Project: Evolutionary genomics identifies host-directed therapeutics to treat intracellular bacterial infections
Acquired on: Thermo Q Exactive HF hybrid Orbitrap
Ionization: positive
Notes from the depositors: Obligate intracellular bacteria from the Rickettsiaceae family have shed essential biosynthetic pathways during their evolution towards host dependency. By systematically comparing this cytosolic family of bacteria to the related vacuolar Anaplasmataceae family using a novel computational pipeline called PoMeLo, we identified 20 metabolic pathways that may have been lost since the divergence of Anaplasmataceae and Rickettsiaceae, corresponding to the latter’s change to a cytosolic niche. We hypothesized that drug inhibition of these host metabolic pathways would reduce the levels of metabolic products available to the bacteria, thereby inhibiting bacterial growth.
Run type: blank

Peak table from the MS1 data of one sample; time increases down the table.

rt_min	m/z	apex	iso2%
5.11	780.4040	1.5e5	-
5.11	653.6202	8.7e4	-
5.11	534.5022	2.5e5	-
5.11	556.5300	2.5e5	-
5.11	301.7963	1.4e5	-
5.11	744.3322	1.3e5	-
5.11	650.5723	1.1e5	-
5.11	764.5744	1.0e5	-
5.11	498.4883	7.9e4	-
5.12	637.5599	1.3e5	-
5.12	447.3965	1.1e5	-
5.12	696.4753	1.0e5	-
5.13	780.5663	5.2e5	-
5.13	510.4885	3.2e5	-
5.13	623.3865	3.0e5	-
5.13	724.5081	1.6e5	-
5.13	235.2381	1.4e5	-
5.14	535.5054	1.2e5	-
5.14	701.4307	7.8e4	-
5.14	725.5109	1.2e5	-
5.15	795.4394	5.5e5	-
5.15	626.3853	2.7e5	-
5.15	737.5027	1.5e5	-
5.15	679.4495	9.2e4	-
5.16	808.4343	5.6e5	-
5.16	823.4704	1.1e5	-
5.16	536.1658	1.1e5	42
5.17	837.4861	5.6e5	13
5.17	851.5019	4.4e5	-
5.17	239.2248	1.7e5	-
5.17	865.5290	1.5e5	-
5.17	225.2093	1.3e5	-
5.17	781.4240	1.2e5	-
5.17	669.4194	1.1e5	-
5.17	788.3369	9.8e4	-
5.17	608.5253	9.0e4	-
5.17	354.1604	8.3e4	-
5.17	683.4351	5.1e5	-
5.17	656.4247	1.5e5	-
5.18	647.3640	4.1e5	12
5.18	671.4435	3.0e5	-
5.18	760.2009	1.3e5	55
5.18	382.4043	1.2e5	-
5.18	734.3106	8.7e4	-
5.18	263.1489	8.7e4	-
5.18	698.4711	2.2e5	-
5.18	781.5523	1.9e5	-
5.18	296.2197	1.7e5	-
5.18	232.0921	1.7e5	-
5.18	628.4997	1.1e5	-
5.19	353.1570	4.3e5	-
5.19	774.3789	3.2e5	-
5.19	746.3466	1.1e5	-
5.19	243.9417	1.0e5	-
5.19	631.6224	9.9e4	-
5.19	337.2353	9.4e4	-
5.19	928.2676	8.7e4	-
5.19	769.4236	4.1e5	-
5.19	690.5063	2.6e5	-
5.19	332.2905	2.1e5	-
5.19	794.4187	1.1e5	-
5.19	810.4481	9.9e4	-
5.19	443.3593	9.3e4	-
5.19	410.3477	8.2e4	-
5.19	412.2543	8.1e4	-
5.19	672.4463	8.0e4	-
5.20	924.2700	2.7e5	84
5.20	797.4542	1.7e5	-
5.20	965.2967	1.5e5	76
5.20	690.5422	1.2e5	-
5.20	952.2839	8.9e4	-
5.20	665.3396	8.3e4	-
5.21	626.5356	2.0e5	-
5.21	288.9218	1.1e5	-
5.21	575.5035	1.1e5	-
5.21	343.2624	9.8e4	-
5.21	273.1672	9.7e4	-
5.21	740.5218	2.9e5	-
5.21	462.3919	1.9e5	-
5.21	228.2323	1.2e5	-
5.21	309.1308	8.8e4	-
5.21	951.2808	8.1e4	-
5.21	398.1867	7.8e4	-
5.22	741.3921	1.4e5	-
5.22	621.5803	1.3e5	-
5.22	716.3007	1.2e5	-
5.22	261.1309	1.1e5	-
5.22	329.1570	1.1e5	-
5.22	440.4097	9.8e4	-
5.22	393.2974	8.3e4	-
5.23	718.3160	2.2e5	-
5.23	608.4209	1.8e5	-
5.23	441.2976	1.6e5	-
5.23	285.1308	1.4e5	-
5.23	397.1833	2.5e5	-
5.23	531.4863	2.4e5	-
5.23	607.3917	2.0e5	-
5.23	644.4930	1.8e5	-
5.23	652.4497	1.6e5	-
5.23	629.3738	1.0e5	-
